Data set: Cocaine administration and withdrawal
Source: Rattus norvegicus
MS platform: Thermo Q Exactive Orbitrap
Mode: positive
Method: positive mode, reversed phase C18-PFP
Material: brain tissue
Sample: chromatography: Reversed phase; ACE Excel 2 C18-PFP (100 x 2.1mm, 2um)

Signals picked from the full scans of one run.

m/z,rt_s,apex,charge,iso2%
638.2,335,5.6e4,-,-
679.1,335,5.3e4,-,-
615.5,335,5.2e4,-,-
677.5,335,4.3e4,-,-
693.3,335,4.3e4,1,-
359.3,335,4.2e4,-,-
467.4,335,3.8e4,-,-
649.4,335,3.2e4,-,-
355.2,335,8.0e4,-,-
318.1,335,6.2e4,-,-
583.6,335,3.2e4,-,-
730.3,335,4.9e4,1,-
641.3,335,4.8e4,-,-
964.8,335,3.0e4,-,-
296.1,336,1.4e5,-,-
422.2,336,1.3e5,1,-
301.2,336,1.2e5,-,-
611.5,336,9.8e4,-,-
427.4,336,8.7e4,1,-
906.0,336,3.3e4,-,-
657.3,336,1.2e5,-,-
335.3,336,9.1e4,-,-
612.5,336,7.0e4,-,-
605.6,336,6.3e4,-,-
333.2,336,5.3e4,-,-
613.5,336,4.5e4,-,-
279.2,336,3.9e4,-,-
299.8,336,3.6e4,-,-
759.6,336,3.5e4,-,-
364.2,336,3.2e4,-,-
706.3,336,3.1e4,-,-
269.1,336,3.1e4,-,-
365.3,336,3.0e4,-,-
707.4,336,2.9e4,1,-
655.6,337,7.0e4,-,-
271.4,337,3.4e4,-,-
608.3,338,1.2e5,-,-
456.3,338,8.5e4,-,-
186.2,338,6.4e4,-,-
461.4,338,6.0e4,1,-
114.2,338,6.0e4,-,-
658.3,338,4.7e4,-,-
347.2,338,4.6e4,-,-
271.2,338,4.5e4,-,-
457.4,338,4.4e4,-,-
698.2,338,3.9e4,-,-
256.5,338,8.3e4,-,-
398.2,338,5.5e4,-,-
904.3,338,4.3e4,-,-
869.3,338,3.7e4,-,-
169.2,338,3.6e4,-,-
210.2,338,3.0e4,-,-
699.0,338,2.9e4,-,-
403.4,339,4.2e4,-,-
732.5,339,8.3e4,-,-
705.7,339,3.8e4,-,-
735.4,339,3.4e4,1,-
659.4,339,3.0e4,-,-
730.4,339,3.0e4,-,-
752.4,339,3.0e4,-,-
351.3,339,1.0e5,-,-
346.2,339,1.0e5,-,-
754.5,339,8.2e4,1,22
563.2,339,8.0e4,1,-
905.6,339,4.2e4,1,-
640.8,339,3.7e4,-,-
909.5,339,3.5e4,-,-
782.4,339,3.2e4,-,-
864.3,339,3.0e4,-,-
800.9,339,3.0e4,-,-
343.0,340,1.0e5,-,-
565.2,340,8.0e4,1,-
718.3,340,5.4e4,1,-
547.4,340,5.1e4,-,-
567.3,340,5.1e4,1,-
325.2,340,4.2e4,-,-
880.4,340,4.1e4,-,-
703.3,340,3.8e4,-,-
909.2,340,3.7e4,-,-
255.2,340,3.5e4,-,-
344.3,340,1.1e5,-,-
345.0,340,9.9e4,-,-
336.6,340,9.6e4,-,-
369.4,340,8.4e4,-,-
354.4,340,8.0e4,-,-
903.9,340,7.2e4,-,-
282.4,340,6.4e4,-,-
708.2,340,6.2e4,-,-
733.5,340,5.8e4,1,-
713.3,340,5.8e4,1,-
342.2,340,5.5e4,-,-
697.6,340,5.4e4,-,-
341.0,340,5.2e4,-,-
352.3,340,5.2e4,-,-
640.4,340,5.1e4,-,-
751.2,340,4.9e4,-,-
591.4,340,4.6e4,-,-
694.6,340,4.6e4,-,-
96.1,340,4.5e4,-,-
479.2,340,3.9e4,-,-
554.2,340,3.8e4,-,-
373.4,340,3.7e4,-,-
304.4,340,3.6e4,-,-
765.4,340,3.3e4,-,-
731.7,340,3.2e4,-,-
680.3,340,3.2e4,-,-
463.8,340,3.1e4,-,-
647.5,340,2.9e4,-,-
648.5,341,6.4e4,-,-
709.2,341,5.7e4,-,-
710.2,341,4.9e4,-,-
305.3,341,9.3e4,-,-
662.6,341,6.2e4,-,-
689.5,341,5.2e4,-,-
361.3,341,5.1e4,-,-
664.8,341,4.7e4,-,-
321.5,341,4.3e4,-,-
306.3,341,3.9e4,-,-
684.3,341,3.9e4,-,-
363.2,341,3.6e4,-,-
360.4,342,3.5e4,-,-
390.3,342,3.1e4,-,-
200.8,342,8.2e4,-,-
882.2,342,6.3e4,-,-
736.5,342,5.0e4,-,-
365.3,342,3.3e4,-,-
916.7,343,5.3e4,1,-
576.3,343,5.2e4,-,-
879.8,343,3.8e4,-,-
350.4,343,3.5e4,-,-
553.3,343,3.5e4,-,-
966.7,343,3.0e4,1,-
679.0,343,3.0e4,-,-
625.5,343,3.0e4,-,-
167.1,343,1.1e5,-,-
339.3,343,7.2e4,-,-
616.7,343,6.8e4,-,-
303.3,343,6.6e4,-,-
617.6,343,5.5e4,-,-
615.9,343,5.0e4,-,-
604.6,343,4.3e4,-,-
915.8,343,4.2e4,-,-
905.0,343,4.2e4,1,-
878.7,343,4.0e4,-,-
618.6,343,3.9e4,-,-
912.7,343,3.4e4,1,-
800.5,343,3.1e4,-,-
331.3,344,9.3e4,-,-
782.5,344,9.1e4,1,29
780.6,344,7.5e4,1,-
298.2,344,7.4e4,-,-
804.5,344,7.1e4,1,-
315.1,344,7.0e4,-,-
332.1,344,6.8e4,-,-
367.3,344,5.5e4,-,-
281.2,344,4.6e4,-,-
560.5,344,4.3e4,-,-
888.6,344,4.3e4,-,-
618.0,344,4.1e4,-,-
880.3,344,4.0e4,-,-
387.2,344,3.8e4,-,-
696.4,344,3.3e4,-,-
779.6,344,3.2e4,-,-
679.7,344,3.1e4,-,-
561.5,344,3.0e4,-,-
546.3,344,3.0e4,-,-
758.5,344,8.0e4,1,-
548.2,344,3.9e4,-,-
521.7,345,3.9e4,-,-
881.3,345,3.7e4,-,-
104.3,345,5.0e4,-,-
288.7,345,4.2e4,-,-
380.7,346,1.3e5,-,-
737.7,346,1.1e5,-,-
722.2,346,4.7e4,-,-
721.4,346,6.2e4,-,-
381.4,346,5.5e4,-,-
308.3,346,4.6e4,-,-
383.5,346,3.5e4,-,-
786.1,346,3.0e4,-,-
164.9,346,6.9e4,-,-
300.2,347,1.1e5,-,-
324.2,347,7.0e4,-,-
315.1,347,5.3e4,-,-
329.4,347,5.1e4,-,-
307.3,347,3.5e4,-,-
605.6,347,3.2e4,-,-
256.9,348,4.6e4,-,-
282.8,348,4.0e4,-,-
798.5,348,3.7e4,-,-
818.6,348,3.5e4,-,-
200.1,348,3.6e4,-,-
797.7,348,3.5e4,-,-
332.1,349,6.6e4,-,-
103.2,349,4.6e4,-,-
95.9,349,3.6e4,-,-
234.1,349,3.0e4,-,-
640.0,350,6.3e4,1,-
868.4,350,3.7e4,-,-
552.3,350,3.3e4,-,-
602.3,351,7.4e4,-,-
600.7,351,7.1e4,-,-
808.5,351,6.6e4,-,-
634.3,351,6.2e4,-,-
614.4,351,5.0e4,-,-
587.5,351,4.5e4,-,-
663.3,351,4.0e4,1,-
886.6,351,3.9e4,-,-
807.1,351,3.6e4,-,-
588.7,351,3.5e4,-,-
704.5,351,3.1e4,-,-
551.3,351,3.0e4,-,-
409.2,351,3.0e4,-,-
684.3,351,2.9e4,-,-
766.3,351,4.7e4,1,-
598.4,351,4.5e4,-,-
887.5,351,4.3e4,-,-
407.5,351,3.8e4,-,-
628.0,351,3.0e4,-,-
792.4,352,8.5e4,1,-
809.7,352,8.2e4,-,-
815.7,352,7.2e4,1,-
682.2,352,6.3e4,1,-
375.2,352,5.2e4,-,-
615.4,352,5.1e4,1,-
689.4,352,5.1e4,-,-
408.3,352,4.7e4,-,-
405.5,352,4.6e4,-,-
687.6,352,4.4e4,1,-
284.4,352,3.9e4,-,-
355.3,352,3.9e4,-,-
759.5,352,3.7e4,-,-
356.3,352,3.6e4,-,-
417.4,352,3.4e4,-,-
698.5,352,3.2e4,-,-
640.4,352,3.1e4,-,-
419.5,352,3.1e4,-,-
601.7,352,3.4e4,-,-
597.5,352,3.1e4,-,-
714.2,352,3.1e4,-,-
350.3,352,3.1e4,-,-
609.4,352,7.7e4,-,-
610.3,352,6.7e4,-,-
909.2,352,5.2e4,-,-
735.2,352,4.9e4,1,-
866.1,352,4.9e4,-,-
620.4,352,4.9e4,-,-
603.4,352,4.4e4,-,-
373.0,352,4.2e4,-,-
777.5,352,3.9e4,-,-
925.8,352,3.6e4,-,-
831.4,352,3.5e4,-,-
492.7,352,3.4e4,-,-
950.5,352,3.2e4,-,-
697.5,352,3.2e4,-,-
979.0,352,3.2e4,-,-
780.6,353,8.8e4,1,-
621.3,353,7.0e4,1,-
618.5,353,5.5e4,-,-
370.3,353,5.4e4,-,-
619.6,353,4.9e4,-,-
623.3,353,3.8e4,1,-
848.2,353,3.8e4,-,-
972.8,353,3.8e4,-,-
855.7,353,3.7e4,-,-
902.9,353,3.3e4,-,-
885.5,353,3.0e4,-,-
413.4,353,1.2e5,-,-
843.5,353,3.7e4,-,-
878.6,354,3.7e4,-,-
631.6,354,8.1e4,-,-
359.2,354,7.8e4,-,-
393.4,354,6.5e4,-,-
993.8,354,4.8e4,-,-
737.9,354,4.7e4,-,-
740.0,354,4.7e4,-,-
981.8,354,3.9e4,-,-
750.5,354,3.8e4,1,-
739.6,355,7.8e4,-,-
387.4,355,4.9e4,-,-
95.7,355,3.5e4,-,-
160.4,356,4.4e4,-,-
180.2,356,8.5e4,-,-
282.7,356,3.9e4,-,-
181.0,357,1.0e5,-,-
682.2,357,9.5e4,1,-
145.2,357,7.8e4,-,-
186.1,357,6.1e4,-,-
191.2,357,3.1e4,-,-
200.9,357,9.9e4,-,-
450.3,357,8.9e4,-,-
96.2,357,6.8e4,-,-
882.3,357,6.5e4,-,-
784.5,357,5.1e4,-,-
288.9,357,4.0e4,1,-
196.9,357,3.3e4,-,-
882.6,358,6.0e4,-,-
453.4,358,8.4e4,-,-
495.2,358,7.0e4,-,-
604.9,358,3.5e4,-,-
881.3,358,3.3e4,-,-
825.8,359,1.2e5,-,-
712.5,359,4.7e4,-,-
785.5,359,4.5e4,-,-
796.2,359,4.3e4,-,-
485.4,359,4.1e4,-,-
577.2,359,4.0e4,-,-
906.0,359,3.4e4,-,-
905.0,359,3.0e4,-,-
873.1,359,3.0e4,-,-
826.6,359,1.2e5,1,26
618.7,359,1.1e5,-,-
185.1,359,1.0e5,-,-
603.6,359,9.9e4,1,-
153.2,359,9.2e4,-,-
680.9,359,8.2e4,-,-
674.2,359,7.4e4,1,-
681.6,359,6.2e4,-,-
459.3,359,5.0e4,1,-
857.0,359,4.2e4,-,-
962.4,359,3.7e4,-,-
915.7,359,3.1e4,-,-
468.1,359,3.0e4,-,-
956.0,359,3.0e4,-,-
930.9,359,3.0e4,-,-
495.8,360,1.3e5,1,13
438.7,360,1.0e5,-,-
265.0,360,9.9e4,-,-
801.2,360,9.1e4,-,-
408.9,360,7.4e4,-,-
509.9,360,6.8e4,-,-
611.7,360,6.2e4,-,-
440.2,360,6.1e4,-,-
927.2,360,6.0e4,1,-
886.8,360,5.8e4,1,-
893.4,360,5.7e4,-,-
635.2,360,4.6e4,-,-
904.4,360,4.4e4,-,-
822.1,360,4.1e4,-,-
941.6,360,3.9e4,-,-
889.6,360,3.9e4,-,-
877.3,360,3.4e4,-,-
676.2,360,3.4e4,-,-
865.0,360,3.3e4,-,-
427.3,360,1.4e5,-,-
439.4,360,1.1e5,-,-
510.3,360,9.7e4,-,-
899.7,360,9.6e4,-,-
428.3,360,7.7e4,-,-
901.7,360,7.0e4,-,-
687.2,360,6.9e4,-,-
798.7,360,6.7e4,-,-
891.1,360,5.8e4,1,-
429.1,360,4.7e4,-,-
930.5,360,4.4e4,-,-
680.2,360,4.3e4,-,-
917.0,360,4.2e4,-,-
535.4,360,3.8e4,-,-
711.4,360,3.6e4,-,-
942.3,360,3.3e4,-,-
573.5,360,3.2e4,-,-
643.3,360,3.1e4,-,-
507.3,360,1.3e5,1,-
688.3,360,1.1e5,1,-
528.4,360,7.7e4,-,-
692.5,360,6.4e4,-,-
691.3,360,6.2e4,-,-
897.2,360,5.8e4,-,-
533.7,360,5.6e4,-,-
694.7,360,5.5e4,1,-
730.6,360,4.2e4,-,-
900.4,360,4.1e4,-,-
537.2,360,4.0e4,-,-
509.1,360,3.9e4,-,-
438.0,360,3.9e4,-,-
741.6,360,3.3e4,-,-
532.4,360,3.0e4,-,-
779.8,360,3.0e4,-,-
694.0,361,4.3e4,-,-
542.4,361,3.0e4,-,-
200.1,361,6.6e4,-,-
227.1,361,3.8e4,-,-
552.1,361,3.7e4,-,-
530.4,361,3.5e4,-,-
311.9,361,3.4e4,-,-
260.9,361,3.1e4,-,-
410.5,362,6.8e4,-,-
203.0,362,6.3e4,-,-
594.3,362,5.7e4,-,-
104.3,362,5.7e4,-,-
312.1,362,5.6e4,-,-
166.2,362,4.7e4,-,-
422.3,362,4.5e4,-,-
273.1,362,4.3e4,-,-
450.3,362,4.0e4,1,-
281.2,362,3.6e4,-,-
538.2,362,3.5e4,-,-
423.4,362,3.0e4,-,-
328.1,362,1.4e5,-,-
577.9,362,5.4e4,-,-
